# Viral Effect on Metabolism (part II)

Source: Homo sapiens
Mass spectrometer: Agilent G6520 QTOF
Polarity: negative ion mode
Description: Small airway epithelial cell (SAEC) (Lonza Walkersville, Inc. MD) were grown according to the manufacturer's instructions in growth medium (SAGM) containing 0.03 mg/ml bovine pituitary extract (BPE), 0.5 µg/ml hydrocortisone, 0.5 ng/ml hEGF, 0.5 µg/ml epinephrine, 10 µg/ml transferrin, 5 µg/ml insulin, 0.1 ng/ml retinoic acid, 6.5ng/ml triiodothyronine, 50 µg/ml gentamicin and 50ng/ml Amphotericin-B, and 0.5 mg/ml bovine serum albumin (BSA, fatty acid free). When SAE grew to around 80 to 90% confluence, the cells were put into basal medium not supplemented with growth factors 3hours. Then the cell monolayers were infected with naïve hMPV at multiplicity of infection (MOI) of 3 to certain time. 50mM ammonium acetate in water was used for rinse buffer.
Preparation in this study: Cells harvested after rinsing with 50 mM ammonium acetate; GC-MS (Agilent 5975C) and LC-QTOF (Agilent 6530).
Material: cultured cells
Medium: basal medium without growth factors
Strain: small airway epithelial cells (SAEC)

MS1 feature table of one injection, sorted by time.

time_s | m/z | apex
1075 | 272.001 | 1.5e3
1075 | 241.218 | 1.3e3
1075 | 1062.019 | 1.0e3
1077 | 579.237 | 1.0e3
1078 | 638.964 | 2.1e3
1080 | 402.993 | 2.9e3
1080 | 622.988 | 1.3e3
1080 | 409.278 | 1.2e3
1082 | 419.266 | 1.1e3
1082 | 271.078 | 1.1e3
1083 | 463.285 | 1.8e3
1083 | 418.250 | 1.0e3
1085 | 489.276 | 2.1e3
1086 | 365.231 | 1.8e3
1086 | 375.180 | 1.2e3
1087 | 255.025 | 1.1e3
1087 | 275.105 | 1.0e3
1087 | 304.172 | 9.8e2
1088 | 98.952 | 1.1e3
1088 | 206.966 | 1.0e3
1089 | 129.020 | 2.2e3
1089 | 188.939 | 1.6e3
1090 | 603.349 | 1.0e3
1091 | 304.170 | 1.2e3
1092 | 487.281 | 1.6e3
1092 | 418.254 | 9.7e2
1093 | 436.282 | 1.1e3
1093 | 460.305 | 1.0e3
1093 | 271.082 | 1.0e3
1095 | 364.238 | 1.8e3
1095 | 755.456 | 1.1e3
1095 | 176.980 | 1.0e3
1095 | 198.957 | 9.8e2
1096 | 176.931 | 1.0e3
1097 | 463.286 | 2.1e3
1097 | 475.298 | 1.4e3
1097 | 608.384 | 1.1e3
1097 | 233.924 | 1.1e3
1097 | 297.204 | 1.0e3
1098 | 205.053 | 1.2e3
